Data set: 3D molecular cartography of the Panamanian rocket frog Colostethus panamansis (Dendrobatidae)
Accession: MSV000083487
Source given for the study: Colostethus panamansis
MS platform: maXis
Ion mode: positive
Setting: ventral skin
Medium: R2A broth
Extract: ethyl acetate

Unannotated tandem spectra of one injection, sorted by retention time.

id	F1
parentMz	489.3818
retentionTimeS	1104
   mass/charge      Intensity
       444.349           1000
       445.353            245
       446.351            129
       427.347            100
       447.349             71
       446.201             64
       152.077             61
       292.162             61
       304.137             60
       215.127             57
       226.152             57
       437.334             55
       247.902             54
       115.076             52
       428.353             52
       123.112             51
       147.049             49
       442.335             49
       383.031             47
       187.018             46
       369.290             44
       424.024             44

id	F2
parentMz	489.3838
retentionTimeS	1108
   mass/charge      Intensity
       444.351           1000
       445.357            274
       446.348            167
       426.339             80
       427.344             74
       447.342             60
       100.947             47
       417.012             47
       387.282             47
       415.273             46
       410.866             45
       189.046             43
       145.026             43
       153.051             43
       278.814             42
       440.796             39
       203.118             38
       301.093             38
       329.116             38
       471.352             38
       275.103             37
       319.970             36

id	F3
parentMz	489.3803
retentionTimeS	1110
   mass/charge      Intensity
       444.347           1000
       445.351            284
       446.348            174
       444.216             90
       351.943             79
       217.042             71
       157.130             63
       426.330             63
       376.946             59
        97.995             57
       254.098             57
       385.165             55
       160.043             53
       344.069             53
       370.127             53
       194.083             51
       233.157             49
       445.405             47
       153.968             45
       293.040             45
       407.006             44

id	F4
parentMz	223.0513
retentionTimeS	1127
   mass/charge      Intensity
       209.009           1000
       191.001            687
       210.011            608
       161.129            444
       169.026            414
       207.023            403
       149.021            384
       138.005            377
       126.062            358
       151.026            354
       149.966            321
       191.093            287
       188.113            276
       109.066            261
       211.230            258
       172.831            254

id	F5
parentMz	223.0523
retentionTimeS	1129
   mass/charge      Intensity
       210.013           1000
       208.029            703
       209.014            558
       167.055            416
       191.987            405
       191.000            379
       197.158            316
       207.032            309
       149.020            305
       121.062            297
       187.926            282
       210.995            268
       149.955            260
       185.038            257
       196.986            253
       178.098            249

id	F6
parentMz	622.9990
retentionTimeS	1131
   mass/charge      Intensity
       540.007           1000
       477.988            405
       558.018            265
       475.995            235
       455.988            197
       393.971            185
       413.977            155
       331.955            148
       541.012            118
       415.973            110
       351.958             95
       457.983             78
       289.942             67
       353.954             60
       559.018             57
       292.919             54
       373.963             53
       291.937             52
       329.961             44
       247.932             44
       391.975             43
       290.924             41

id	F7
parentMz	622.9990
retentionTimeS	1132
   mass/charge      Intensity
       540.005           1000
       558.016            347
       477.991            292
       455.987            224
       393.973            203
       475.993            182
       415.973            154
       413.976            144
       331.951            111
       541.011            101
       353.956             90
       351.958             79
       290.931             76
       457.982             73
       289.943             68
       333.945             61
       478.985             56
       476.998             55
       373.963             49
       291.942             46
       245.936             44
       416.971             42

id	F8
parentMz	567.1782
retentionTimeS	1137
   mass/charge      Intensity
       310.307           1000
       282.277            514
       477.204            486
       478.222            314
       309.152            214
       309.331            212
       267.130            210
       521.195            209
       311.322            195
       139.076            184
       565.333            184
       299.302            179
       388.216            161
       127.078            159
       222.149            154
       105.074            153
       220.971            151
       195.062            145
       205.084            140
       280.903            140
       327.329            136
       283.279            133

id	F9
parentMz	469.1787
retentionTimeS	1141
   mass/charge      Intensity
       123.036           1000
       195.098            766
       214.994            731
       155.061            677
       263.067            677
       345.976            677
       344.975            653
       423.197            629
       196.121            617
       179.064            587
       313.216            545
       413.257            539
       467.291            515
       293.064            503
       322.138            503
       236.094            491
       291.156            467
       253.098            449
       295.229            443
       209.087            437
       175.020            431
       287.020            401

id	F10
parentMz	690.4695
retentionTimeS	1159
   mass/charge      Intensity
       549.483           1000
       550.490            257
       265.103            125
       211.088            117
       237.222            114
       151.150            111
       262.160             83
       375.101             80
       313.278             70
       394.267             69
       429.089             69
       396.238             68
       343.277             68
       169.087             66
       295.223             66
       135.120             64
       657.763             64
       153.023             61
       227.082             61
       179.066             60
       289.174             60
       142.156             59

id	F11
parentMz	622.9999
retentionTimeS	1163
   mass/charge      Intensity
       540.006           1000
       477.988            379
       558.013            295
       393.969            258
       475.989            193
       455.985            183
       413.975            131
       415.970            120
       331.949            109
       351.961             96
       289.944             76
       541.006             76
       457.983             72
       395.965             65
       291.939             62
       333.950             56
       353.951             55
       478.992             52
       290.929             51
       125.991             49
       411.978             49
       311.947             48

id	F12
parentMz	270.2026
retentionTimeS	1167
   mass/charge      Intensity
       225.160           1000
       168.104            425
       140.106            260
       207.150            212
       226.140            150
       167.117            129
       224.128            100
       171.083             97
       112.079             82
       231.121             81
       135.073             76
       208.155             74
        98.061             69
       167.055             69
       170.097             67
       169.082             64
       187.096             61
       247.015             61
       169.110             59
       138.065             56
        97.064             53
       180.100             52

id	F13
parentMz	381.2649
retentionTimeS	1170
   mass/charge      Intensity
       336.224           1000
       291.170            719
       292.172            295
       279.170            272
       236.123            208
       234.110            204
       263.139            191
       112.077            179
       178.088            157
       323.216            151
       149.061            145
       337.236            129
       193.119            104
       106.064             95
       251.169             92
       195.095             91
       295.212             91
       154.086             86
       171.143             86
       165.093             85
       189.166             81
       126.092             79

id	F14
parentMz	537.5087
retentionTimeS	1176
   mass/charge      Intensity
       282.277           1000
       283.281            161
       281.295            148
       299.301            126
       461.267             65
       485.303             43
       535.565             41
       125.023             39
       283.031             38
       192.973             37
       253.267             36
       221.153             35
       287.048             35
       269.186             35
       423.119             35
       111.043             34
       254.254             34
       256.818             33
       265.072             33
       281.346             33
       301.025             33
       389.218             32

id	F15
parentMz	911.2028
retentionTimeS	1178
   mass/charge      Intensity
       554.007           1000
       555.006            183
       147.100             99
       686.093             91
       556.007             86
       642.048             75
       598.036             71
       909.427             66
       311.145             65
       909.702             60
       351.248             57
       293.119             56
       909.640             56
       255.130             55
       105.083             54
       226.016             54
       452.219             53
       191.132             52
       909.556             52
       131.023             50
       609.438             49
       726.058             49

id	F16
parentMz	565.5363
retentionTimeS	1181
   mass/charge      Intensity
       310.312           1000
       282.280            719
       299.307            205
       283.280            203
       327.336            187
       281.292            135
       563.386             89
       284.285             88
       562.413             82
       151.076             81
       233.150             77
       181.080             66
       531.172             66
       111.069             63
       550.107             63
       386.167             58
       227.197             58
       548.485             58
       285.117             57
       457.187             57
       166.123             56
       237.114             56

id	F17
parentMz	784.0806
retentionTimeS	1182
   mass/charge      Intensity
       286.162           1000
       185.074            614
       169.081            540
       199.097            504
       555.993            335
       179.076            318
       141.049            315
       266.104            286
       373.161            281
       102.060            276
       137.120            247
       521.258            244
       169.122            237
       316.195            235
       554.000            235
       515.012            230
       303.059            225
       213.108            220
       154.087            215
       198.867            213
       421.094            208
       511.212            208

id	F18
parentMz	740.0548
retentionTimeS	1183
   mass/charge      Intensity
       157.136           1000
       219.094            870
       242.136            860
       737.499            752
        97.030            694
       186.083            684
       211.174            679
       379.242            648
       575.508            617
       123.042            601
       385.187            560
       109.104            544
       217.091            529
       233.141            529
       263.060            487
       193.097            482
       667.531            482
       723.062            477
       185.079            466
       198.865            466
       247.224            466
       467.262            466

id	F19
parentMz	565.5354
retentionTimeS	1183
   mass/charge      Intensity
       310.310           1000
       282.280            941
       299.302            392
       283.284            352
       327.334            336
       281.295            210
       311.320            162
       328.338            154
       563.392            143
       195.099            125
       263.157            119
       309.327            119
       308.277             99
       409.173             87
       125.079             79
       379.166             79
       267.117             79
       333.097             79
       475.197             74
       291.161             71
       344.150             70
       382.311             70

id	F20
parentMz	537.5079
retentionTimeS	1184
   mass/charge      Intensity
       282.279           1000
       281.297            162
       299.305            133
       283.273            126
       285.034            101
       237.109             77
       300.305             68
       462.280             61
       197.083             58
       303.035             53
       127.037             46
       168.056             44
       422.336             43
       299.040             42
       281.064             42
       534.193             42
       271.008             41
       535.309             40
       256.128             40
       153.056             39
       239.142             38
       461.370             37

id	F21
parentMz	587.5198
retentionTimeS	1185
   mass/charge      Intensity
       558.033           1000
       173.016            856
       585.530            823
       585.478            783
       365.193            683
       295.151            622
       305.250            567
       313.213            567
       344.200            567
       147.005            550
       123.039            545
       305.142            539
       301.184            528
       221.985            495
       261.071            495
       531.489            489
       585.428            484
       179.063            472
       533.382            472
       506.126            467
       342.192            456
       223.107            450

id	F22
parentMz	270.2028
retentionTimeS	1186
   mass/charge      Intensity
       225.160           1000
       168.100            801
       167.118            216
       226.143            207
       207.151            180
       140.106            167
       126.091            144
       227.148            121
       169.088             99
       112.076             75
       230.134             52
       187.097             44
       208.158             44
       183.112             42
       243.118             42
       230.010             42
       192.981             41
       179.963             38
       179.124             38
       189.109             38
       188.048             36
       137.105             36

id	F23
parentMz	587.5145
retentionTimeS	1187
   mass/charge      Intensity
       585.534           1000
       471.219            561
       217.101            519
       560.058            485
       193.086            481
       225.100            481
       301.059            460
       253.106            447
       344.973            435
       138.907            418
       585.478            418
       125.061            409
       352.193            405
       391.740            397
       259.168            375
       428.990            375
       413.288            363
       159.119            359
       264.121            354
       197.080            346
       123.083            342
       179.086            333

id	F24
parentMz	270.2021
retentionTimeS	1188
   mass/charge      Intensity
       225.160           1000
       168.103            309
       167.117            238
       207.152            181
       226.159            176
        98.060            124
       126.089            112
       169.101             82
       140.107             59
       225.122             57
       210.112             51
       112.075             46
       125.064             37
       140.058             36
       148.084             36
       231.120             36
       167.999             35
       168.051             32
       133.100             32
       226.248             32
       123.079             31
       152.111             31

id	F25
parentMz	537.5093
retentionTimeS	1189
   mass/charge      Intensity
       282.280           1000
       283.282            243
       283.027            206
       299.299            174
       281.293            168
       285.043            104
       323.139             87
       267.036             83
       285.023             75
       229.169             64
       273.146             63
       282.236             62
       351.182             61
       286.043             60
       179.063             58
       279.118             58
       130.096             57
       405.292             54
       535.360             53
       187.153             52
       227.087             52
       253.258             49

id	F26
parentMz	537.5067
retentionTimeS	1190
   mass/charge      Intensity
       282.275           1000
       283.280            197
       281.295            103
       535.324             94
       254.241             81
       283.030             79
       461.270             75
       285.035             70
       485.310             65
       534.380             61
       369.201             59
       300.310             58
       109.103             57
       249.108             57
       195.133             54
       518.513             54
       297.299             52
       136.107             51
       304.015             50
       202.854             49
       230.154             48
       247.130             46

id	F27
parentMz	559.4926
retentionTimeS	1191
   mass/charge      Intensity
       193.082           1000
       205.191            805
       351.061            734
        95.086            651
       233.237            621
       106.887            604
       251.028            592
       282.963            586
       322.164            580
       125.095            568
       285.024            538
       125.018            515
       198.837            515
       173.021            509
       294.204            509
       526.274            503
       109.066            497
       154.134            497
       459.343            485
       501.210            479
       496.156            473
       327.138            462

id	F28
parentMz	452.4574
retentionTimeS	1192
   mass/charge      Intensity
       209.078           1000
        95.017            573
       181.084            554
       259.131            506
       176.120            412
       450.322            389
       125.131            371
       450.355            371
       134.066            359
       410.087            341
       404.337            300
       112.072            296
       167.060            296
       321.201            296
       339.135            296
       317.190            285
       167.093            281
       275.161            281
       352.195            281
        97.063            277
       352.125            273
       395.358            273

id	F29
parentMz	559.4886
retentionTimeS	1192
   mass/charge      Intensity
       381.291           1000
       491.356            956
       125.063            899
       232.130            877
       301.064            775
       131.005            754
       157.101            732
       227.056            695
       230.154            660
       183.112            652
       196.064            638
       260.809            616
       231.057            608
       295.139            608
       173.079            601
       181.079            601
       225.050            594
       499.382            594
       237.143            587
       377.230            587
       299.107            580
       179.065            573

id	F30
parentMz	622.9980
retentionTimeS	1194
   mass/charge      Intensity
       540.006           1000
       477.988            342
       558.015            240
       393.965            235
       475.991            201
       455.988            186
       413.974            149
       415.977            149
       331.951            129
       541.008            111
       287.942             83
       289.941             75
       309.950             63
       351.955             62
       274.933             62
       333.951             51
       542.007             50
       416.952             48
       457.993             47
       311.960             46
       391.974             45
       292.922             44

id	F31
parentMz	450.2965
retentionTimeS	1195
   mass/charge      Intensity
       360.322           1000
       404.318            479
       448.322            479
       447.348            423
       139.099            413
       228.232            410
       256.267            397
       177.093            387
       447.312            354
       448.393            348
       317.092            315
       390.176            315
       309.069            312
       199.003            302
       103.125            298
       129.988            298
       360.928            295
       151.066            292
       329.181            292
       281.141            285
       157.024            279
       265.117            275

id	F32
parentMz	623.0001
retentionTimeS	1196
   mass/charge      Intensity
       540.006           1000
       477.988            442
       393.970            314
       455.984            312
       558.016            279
       475.995            239
       415.974            237
       413.974            223
       351.959            160
       331.955            158
       541.012            137
       125.992            116
       373.964            114
       478.986            113
       559.012            108
       289.943             95
       269.938             80
       290.930             78
       287.948             64
       396.940             63
       243.943             62
       329.952             62

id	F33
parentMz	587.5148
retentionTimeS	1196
   mass/charge      Intensity
       585.527           1000
       251.037            975
       197.076            926
       279.238            885
       306.131            869
       365.292            869
       584.272            861
       305.093            852
       176.062            762
       267.114            746
       531.481            721
       323.158            713
       137.059            705
       209.081            664
       121.057            631
       301.290            606
       322.107            606
       326.953            598
       343.167            598
       427.231            598
       449.175            598
       215.036            582

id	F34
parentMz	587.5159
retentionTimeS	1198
   mass/charge      Intensity
       417.213           1000
       210.107            785
       138.903            708
       251.123            666
       140.908            646
        98.977            632
       375.228            632
       303.069            625
       436.237            625
       585.514            618
       148.015            611
       139.030            604
       266.850            604
       193.107            597
       162.112            590
       195.157            590
       265.141            576
       346.963            576
       281.153            569
       352.015            569
       181.121            563
       225.111            563

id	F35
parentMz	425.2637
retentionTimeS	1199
   mass/charge      Intensity
       298.162           1000
       382.230            690
       195.098            555
       123.041            495
       251.036            429
       170.051            399
       271.166            396
       136.050            380
       164.995            370
       237.107            360
       283.171            353
       295.158            337
       157.131            327
       311.177            327
       256.281            324
       123.116            317
       382.263            294
       205.033            290
       163.073            287
       239.145            287
       364.211            287
       286.301            284

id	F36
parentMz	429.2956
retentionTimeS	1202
   mass/charge      Intensity
       298.173           1000
       137.068            655
       382.240            431
       427.302            431
       427.264            412
       167.098            367
       169.083            361
       377.308            342
       176.065            339
       299.163            335
       199.058            332
       175.037            326
       131.009            323
       309.184            323
       337.220            310
       168.113            300
       163.031            291
       383.253            288
       327.199            281
       238.151            275
       294.167            272
       404.228            268

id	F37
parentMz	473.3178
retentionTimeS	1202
   mass/charge      Intensity
       471.330           1000
       213.005            199
       404.980            157
       150.092            138
       204.025            136
       133.110            133
       283.098            133
       355.154            132
       414.305            122
       471.228            118
       374.241            116
       172.039            115
       201.161            107
       253.110            105
       209.076            103
       349.157            101
       377.016            101
       174.976             97
       351.171             97
       397.127             97
       455.281             97
       217.930             96

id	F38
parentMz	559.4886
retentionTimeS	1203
   mass/charge      Intensity
       216.925           1000
       226.945            762
       131.007            375
       177.092            367
       125.089            295
       218.919            282
       557.489            280
       189.193            273
       199.161            260
       451.305            248
       204.073            240
       375.233            238
       164.999            235
       387.258            227
       267.018            222
       295.155            220
       422.052            220
       123.039            218
       159.035            210
       523.272            205
       215.142            202
       247.053            202

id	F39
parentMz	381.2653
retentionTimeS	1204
   mass/charge      Intensity
       336.228           1000
       291.171            782
       234.113            329
       337.227            270
       263.136            201
       206.113            196
       126.092            187
       263.174            161
       279.167            143
       178.122            128
       336.147            122
       121.063            116
       121.050            115
       180.101            110
       123.080            101
       311.122            101
       207.120             94
       292.165             94
       180.136             91
       306.227             91
       236.129             89
       101.076             85

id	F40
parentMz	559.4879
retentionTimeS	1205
   mass/charge      Intensity
       226.957           1000
       218.915            671
       216.923            603
       158.965            576
       557.499            351
       537.363            296
       359.070            274
       378.301            272
       513.367            258
       210.092            247
       154.091            244
       159.013            242
       286.968            242
       235.044            228
       314.292            223
       335.229            220
       184.981            217
       189.045            212
       347.128            212
       121.064            209
       286.998            209
        99.044            207

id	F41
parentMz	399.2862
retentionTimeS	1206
   mass/charge      Intensity
       336.225           1000
       343.215            974
       291.174            888
       216.918            702
       213.012            689
       156.137            669
       206.115            603
       236.956            576
       137.056            556
       330.181            537
       156.065            530
       383.240            523
       209.079            497
       397.208            464
       183.072            450
       234.107            450
       287.114            444

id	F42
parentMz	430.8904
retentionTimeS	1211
   mass/charge      Intensity
       158.963           1000
       226.950            663
       428.303            211
       112.077             93
       429.285             73
       160.964             69
       211.094             56
       388.219             56
       371.253             54
       206.895             50
       161.982             49
       248.165             45
       299.103             45
       207.100             44
       244.072             43
       214.114             42
       304.092             42
       303.193             40
       374.071             40
       190.090             40

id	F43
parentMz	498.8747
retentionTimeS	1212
   mass/charge      Intensity
       158.962           1000
       226.952            861
       161.016            127
       451.265             97
       429.198             62
       319.153             56
       138.146             53
       292.186             52
       495.797             52
       355.109             50
       157.124             45
       103.125             45
       140.958             45
       275.133             45
       159.971             44
       123.038             43
       195.058             43
       375.237             43
       366.183             43
       179.047             40
       325.019             38
       293.280             37

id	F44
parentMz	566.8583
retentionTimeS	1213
   mass/charge      Intensity
       226.949           1000
       158.964            364
       282.278            304
       310.310            249
       299.302             95
       227.952             70
       311.317             51
       283.280             47
       294.938             40
       281.294             39
       309.331             32

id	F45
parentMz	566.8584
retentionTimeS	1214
   mass/charge      Intensity
       226.950           1000
       158.964            726
       282.279            330
       310.310            312
       281.296             68
       299.306             64
       283.281             64
       311.306             58
       327.338             56
       264.932             42
       309.323             37
       362.923             37
       564.376             32
       227.958             32
       335.190             31

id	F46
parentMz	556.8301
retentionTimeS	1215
   mass/charge      Intensity
       226.951           1000
       216.921            926
       158.965            667
       218.921            293
       227.044            119
       554.885            104
       357.078             97
       554.360             92
       217.921             85
       553.841             85
       219.921             82
       132.966             81
       226.914             80
       284.902             76
       362.923             75
       375.225             75
       554.411             70
        95.085             65
       379.228             61
       251.072             57
       119.995             54
       354.877             54

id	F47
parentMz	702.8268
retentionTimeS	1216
   mass/charge      Intensity
       226.951           1000
       158.964            285
       362.924            155
       294.936             60
       430.906             59
       227.950             34
       216.921             30

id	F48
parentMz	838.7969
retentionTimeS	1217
   mass/charge      Intensity
       226.949           1000
       362.928            339
       430.913            305
       498.894            144
       158.964            118
       294.940             81
       232.895             52
       251.032             47
       216.923             45
       242.923             44
       200.946             31
       420.881             31
       566.888             31

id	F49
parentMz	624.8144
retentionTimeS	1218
   mass/charge      Intensity
       622.029           1000
       226.950            211
       216.922            169
       623.027            160
       540.005            127
       158.964             76
       475.991             65
       455.982             53
       558.010             44
       477.987             43
       541.008             33
       218.922             32

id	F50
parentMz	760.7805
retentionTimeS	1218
   mass/charge      Intensity
       226.951           1000
       216.921            436
       218.917            237
       352.895            195
       420.883            191
       354.896            165
       158.964            149
       216.102             77
       430.913             70
       691.511             68
       200.952             65
       294.933             57
       319.021             52
       265.106             39
       491.006             39
       364.254             36
       300.883             36
       264.859             35
       422.882             35
       513.219             35
       758.599             35
       538.800             34

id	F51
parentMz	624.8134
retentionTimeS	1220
   mass/charge      Intensity
       622.030           1000
       623.030            143
       540.006            132
       226.950            125
       216.925             78
       477.978             75
       158.966             50
       352.895             38
       558.014             38
       393.974             33
       541.002             33
       218.920             33

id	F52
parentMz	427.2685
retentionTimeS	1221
   mass/charge      Intensity
       298.162           1000
       382.232            493
       383.231            186
       381.282            178
       195.100            163
       280.157            124
       409.278            119
       253.157            111
       185.983            104
       279.168             96
       250.147             87
       105.135             85
       135.082             85
       364.230             83
       251.034             82
       125.094             81
       129.099             81
       364.208             81
       210.149             78
       164.997             77
       193.088             75
       383.276             75

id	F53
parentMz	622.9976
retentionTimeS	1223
   mass/charge      Intensity
       540.007           1000
       477.989            348
       226.952            211
       455.985            191
       558.016            169
       475.990            160
       216.923            148
       158.961            141
       413.972            138
       393.967            129
       415.966            121
       351.957            114
       457.978            103
       353.950             94
       391.974             94
       245.935             83
       331.955             83
       411.987             73
       395.961             72
       559.020             67
       176.065             65
       541.004             61

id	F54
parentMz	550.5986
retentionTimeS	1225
   mass/charge      Intensity
       296.295           1000
       282.278            979
       297.295            593
       268.263            465
       548.369            381
       216.931            361
       474.978            308
       193.081            305
       310.302            302
       281.298            300
       305.132            297
       250.185            291
       299.354            291
       309.327            285
       504.301            279
       354.888            270
       193.014            262
       408.267            262
       283.281            259
       140.074            241
       293.106            236
       291.150            233

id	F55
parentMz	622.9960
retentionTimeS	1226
   mass/charge      Intensity
       540.007           1000
       477.990            367
       393.969            284
       558.018            239
       455.986            212
       331.951            200
       475.993            147
       457.985            119
       352.949            112
       541.003            106
       415.970             97
       291.941             79
       413.979             69
       391.978             69
       559.008             64
       274.930             60
       289.941             58
       287.943             55
       164.998             54
       416.967             54
       478.997             51
       158.963             47

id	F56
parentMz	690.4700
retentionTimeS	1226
   mass/charge      Intensity
       549.488           1000
       550.491            391
       551.498            211
       552.509            120
       237.223             89
       280.260             72
       140.075             68
       281.268             56
       135.116             52
       218.167             52
       687.137             49
       282.282             47
       122.104             46
       123.118             44
       175.986             43
        95.082             41
       153.126             41
       687.492             40
       111.116             40
       173.018             38
       239.149             37
       251.026             36

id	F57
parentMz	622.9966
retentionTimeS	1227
   mass/charge      Intensity
       540.007           1000
       477.987            445
       558.017            374
       393.971            259
       455.985            243
       475.993            217
       415.976            154
       413.978            118
       541.009            117
       331.959             99
       287.947             97
       289.943             97
       457.988             95
       351.966             69
       269.936             63
       247.932             60
       290.929             54
       332.943             53
       494.006             53
       371.966             52
       456.992             52
       125.989             51

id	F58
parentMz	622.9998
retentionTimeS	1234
   mass/charge      Intensity
       540.006           1000
       477.988            386
       558.016            278
       475.991            250
       393.973            162
       455.990            153
       331.953            129
       413.981            124
       541.008            115
       351.962            111
       415.972             93
       289.942             90
       478.993             72
       353.952             72
       333.947             56
       559.019             56
       457.983             55
       291.934             53
       391.974             51
       309.951             48
       349.966             47
       411.979             46

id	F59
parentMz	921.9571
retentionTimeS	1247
   mass/charge      Intensity
       644.016           1000
       677.974            841
       623.040            822
       622.019            681
       630.747            650
       684.317            586
       529.824            573
       143.971            554
       534.242            554
       704.812            548
       712.584            516
       785.651            516
       733.661            484
       251.124            465
       789.988            465
       798.007            433
       292.221            427
       833.555            427
